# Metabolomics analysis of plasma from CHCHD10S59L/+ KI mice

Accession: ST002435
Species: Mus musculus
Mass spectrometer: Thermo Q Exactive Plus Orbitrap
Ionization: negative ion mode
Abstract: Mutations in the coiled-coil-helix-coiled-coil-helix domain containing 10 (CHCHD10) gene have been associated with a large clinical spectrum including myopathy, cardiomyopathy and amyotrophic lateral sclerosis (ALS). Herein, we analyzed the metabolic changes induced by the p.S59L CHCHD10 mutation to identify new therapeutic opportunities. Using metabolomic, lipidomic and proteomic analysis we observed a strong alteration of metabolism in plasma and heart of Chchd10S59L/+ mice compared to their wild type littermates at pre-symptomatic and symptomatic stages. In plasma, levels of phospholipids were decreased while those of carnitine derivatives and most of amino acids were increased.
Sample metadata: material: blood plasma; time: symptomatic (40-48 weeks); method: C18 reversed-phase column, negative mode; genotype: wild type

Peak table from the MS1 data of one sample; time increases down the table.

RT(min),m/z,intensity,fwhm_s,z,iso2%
4.87,118.926,2.6e5,2,-,-
4.88,159.065,3.5e5,7,1,-
4.89,235.082,3.5e5,5,1,-
4.90,113.925,2.2e5,2,-,-
4.92,309.110,4.7e5,3,1,-
4.94,118.926,2.7e5,4,-,-
4.94,61.987,2.9e5,85,-,-
4.96,128.034,4.4e5,256,-,-
4.96,118.926,3.1e5,3,-,-
5.01,326.125,7.9e5,5,-,-
5.02,236.093,2.0e5,5,1,-
5.02,164.071,3.1e5,5,-,-
5.04,99.925,5.6e5,22,-,-
5.04,188.092,1.7e5,5,-,-
5.04,118.926,2.5e5,4,-,-
5.10,340.104,5.3e5,3,1,-
5.11,117.055,3.8e5,12,-,-
5.14,118.926,2.5e5,1,-,-
5.15,287.089,1.0e6,3,1,3
5.15,99.925,5.8e5,9,-,-
5.15,119.034,3.7e5,135,-,-
5.16,277.060,2.8e5,3,1,33
5.16,365.948,1.9e5,3,-,-
5.17,118.926,2.8e5,5,-,-
5.24,118.926,2.4e5,1,-,-
5.26,187.061,9.3e5,4,1,-
5.28,348.006,6.9e5,4,1,-
5.28,394.011,3.4e5,4,1,-
5.28,333.041,2.7e5,4,1,-
5.28,287.044,2.3e5,4,1,-
5.28,116.049,2.0e5,3,-,-
5.28,407.173,2.0e5,2,1,-
5.29,117.918,1.8e5,25,-,-
5.29,113.925,3.4e5,42,-,-
5.30,118.926,2.7e5,5,-,-
5.34,118.926,2.5e5,1,-,-
5.34,117.055,2.4e5,5,-,-
5.36,118.926,2.7e5,2,-,-
5.40,301.057,2.3e5,3,1,-
5.42,118.926,2.9e5,6,-,-
5.42,213.004,1.9e5,5,-,-
5.43,118.058,3.9e5,7,1,-
5.43,185.042,2.9e5,7,-,-
5.44,261.979,3.2e5,10,1,-
5.50,118.926,2.7e5,1,-,-
5.52,118.926,2.9e5,3,-,-
5.58,428.112,9.6e5,3,1,36
5.58,118.926,2.7e5,2,-,-
5.59,414.097,2.4e5,3,1,42
5.60,125.023,2.8e5,6,1,-
5.61,118.926,2.9e5,3,-,-
5.61,267.063,1.7e5,6,-,-
5.63,195.077,2.8e5,5,1,-
5.64,96.968,4.3e5,10,-,-
5.65,118.926,2.6e5,1,-,-
5.65,225.088,1.6e5,5,1,-
5.66,184.061,4.4e5,4,1,-
5.66,203.092,1.8e5,3,-,-
5.67,286.091,1.8e5,3,-,-
5.69,118.926,2.7e5,2,-,-
5.70,176.038,5.5e5,5,-,-
5.71,118.926,2.8e5,1,-,-
5.71,90.932,2.2e5,260,-,-
5.72,190.928,4.3e5,104,-,-
5.72,231.932,4.2e5,416,-,-
5.72,146.938,4.1e5,12,-,-
5.73,119.034,3.6e5,7,-,-
5.74,202.018,1.7e5,5,-,-
5.74,357.083,1.8e5,3,1,-
5.75,102.956,2.0e5,64,-,-
5.78,200.092,2.3e5,3,-,-
5.79,109.065,7.4e5,3,1,-
5.79,153.055,5.1e5,3,1,-
5.80,171.066,3.9e5,3,1,-
5.80,118.926,2.7e5,5,-,-
5.81,145.069,2.6e5,4,1,30
5.82,212.054,1.9e5,4,-,-
5.82,365.136,4.2e5,4,1,-
5.82,96.968,4.1e5,165,-,-
5.82,119.034,3.4e5,4,-,-
5.83,117.918,2.1e5,21,-,-
5.87,189.076,2.5e5,4,-,-
5.88,116.042,1.6e5,9,-,-
5.90,118.926,2.8e5,2,-,-
5.94,168.066,2.1e5,6,1,-
5.95,395.194,2.2e5,9,-,-
5.96,164.035,5.0e5,9,1,-
5.97,93.033,2.1e5,3,-,-
5.99,118.926,2.7e5,1,-,-
6.01,118.926,2.6e5,1,-,-
6.01,187.061,2.8e5,6,1,-
6.03,118.926,2.8e5,2,-,-
6.04,175.097,3.0e5,3,1,-
6.04,249.038,2.2e5,5,1,-
6.05,328.163,3.3e5,3,-,-
6.05,102.956,2.0e5,20,-,-
6.05,117.918,1.9e5,6,-,-
6.06,118.926,2.7e5,3,-,-
6.06,202.108,2.2e5,3,1,-
6.07,61.987,3.2e5,81,-,-
6.11,117.055,2.4e5,18,-,-
6.12,118.926,2.8e5,2,-,-
6.14,289.974,3.0e5,62,-,-
6.14,118.926,2.8e5,4,-,-
6.21,118.926,2.8e5,5,-,-
6.25,168.066,3.0e5,4,1,-
6.25,117.918,2.2e5,19,-,-
6.26,399.273,5.1e5,3,1,-
6.26,146.053,4.1e5,58,1,-
6.26,101.060,4.6e5,60,-,-
6.27,131.070,3.3e5,4,-,-
6.28,259.130,4.2e5,3,1,-
6.28,207.114,1.7e5,4,-,-
6.29,202.108,6.9e5,3,1,-
6.30,156.066,3.6e5,4,1,-
6.30,118.926,2.7e5,2,-,-
6.32,229.003,1.7e5,52,-,-
6.33,61.987,3.1e5,41,-,-
6.33,118.926,2.4e5,2,-,-
6.34,158.081,3.2e5,5,-,-
6.36,167.032,8.4e5,52,-,-
6.36,144.923,8.2e5,128,-,-
6.36,102.956,2.4e5,23,-,-
6.37,385.091,1.9e5,3,1,-
6.39,224.129,2.4e5,3,1,-
6.39,118.926,3.0e5,5,-,-
6.43,119.034,3.8e5,45,-,-
6.43,118.926,2.9e5,2,-,-
6.44,185.045,2.1e5,3,-,-
6.45,169.014,3.7e5,4,1,-
6.47,190.054,4.6e5,4,1,6
6.52,222.077,6.1e5,4,1,-
6.52,118.926,2.7e5,2,-,-
6.53,285.182,2.6e5,4,-,-
6.54,227.104,1.6e5,7,-,-
6.55,118.926,2.6e5,2,-,-
6.56,118.926,2.6e5,1,-,-
6.59,217.865,4.9e5,146,-,-
6.59,226.069,1.8e5,4,-,-
6.60,118.926,2.4e5,1,-,-
6.60,136.871,3.2e5,138,-,-
6.61,174.022,1.0e6,7,-,-
6.64,118.926,2.9e5,3,-,-
6.66,146.960,3.3e5,92,-,-
6.66,269.067,1.9e5,5,-,-
6.66,219.087,6.4e5,27,-,-
6.67,118.926,2.6e5,2,-,-
6.68,178.977,1.7e5,318,-,-
6.70,118.926,2.8e5,2,-,-
6.70,162.019,2.0e5,3,-,-
6.73,139.039,5.6e5,26,-,-
6.74,202.108,8.3e5,5,-,-
6.76,118.926,2.7e5,2,-,-
6.76,328.163,2.6e5,3,1,-
6.77,119.034,3.6e5,10,-,-
6.78,182.045,9.3e5,3,1,-
6.78,321.149,6.4e5,3,1,-
6.78,272.016,1.6e5,3,-,-
6.78,250.034,6.2e5,3,1,-
6.78,123.031,4.1e5,3,-,-
6.78,122.024,2.4e5,5,-,-
6.78,314.209,2.3e5,3,-,-
6.78,372.974,1.7e5,3,1,-
6.81,117.918,2.4e5,32,-,-
6.81,118.926,3.1e5,5,-,-
6.81,299.141,2.1e5,4,1,-
6.86,127.039,5.9e5,4,-,-
6.86,118.926,2.7e5,3,-,-
6.86,119.034,3.7e5,6,-,-
6.87,144.923,8.5e5,38,-,-
6.88,134.874,2.6e5,168,-,-
6.90,118.926,2.7e5,3,-,-
6.90,226.108,4.4e5,5,1,-
6.91,119.034,3.3e5,3,-,-
6.92,279.102,2.2e5,3,-,-
6.92,342.204,1.8e5,3,1,-
6.94,189.076,1.8e5,42,-,-
6.95,293.115,8.0e5,3,1,-
6.96,117.918,2.3e5,7,-,-
6.97,118.926,2.8e5,1,-,-
6.97,251.114,2.6e5,8,-,-
6.99,143.070,3.6e5,4,-,-
7.00,118.926,2.9e5,3,-,-
7.02,109.028,7.3e5,10,-,-
7.03,117.918,2.1e5,1,-,-
7.04,118.926,3.1e5,2,-,-
7.05,190.982,6.4e5,10,-,-
7.05,117.918,2.4e5,2,-,-
7.05,189.989,9.3e5,11,-,-
7.06,101.023,2.6e5,1,-,-
7.06,311.126,1.7e5,3,1,-
7.07,119.034,3.8e5,14,-,-
7.08,231.135,1.7e5,3,-,-
7.08,157.050,1.6e5,6,-,-
7.10,425.103,4.8e5,4,1,-
7.10,135.063,2.7e5,4,-,-
7.11,308.009,5.7e5,5,-,-
7.11,236.010,5.7e5,5,1,-
7.11,322.974,2.8e5,5,-,-
7.11,148.040,2.0e5,4,1,-
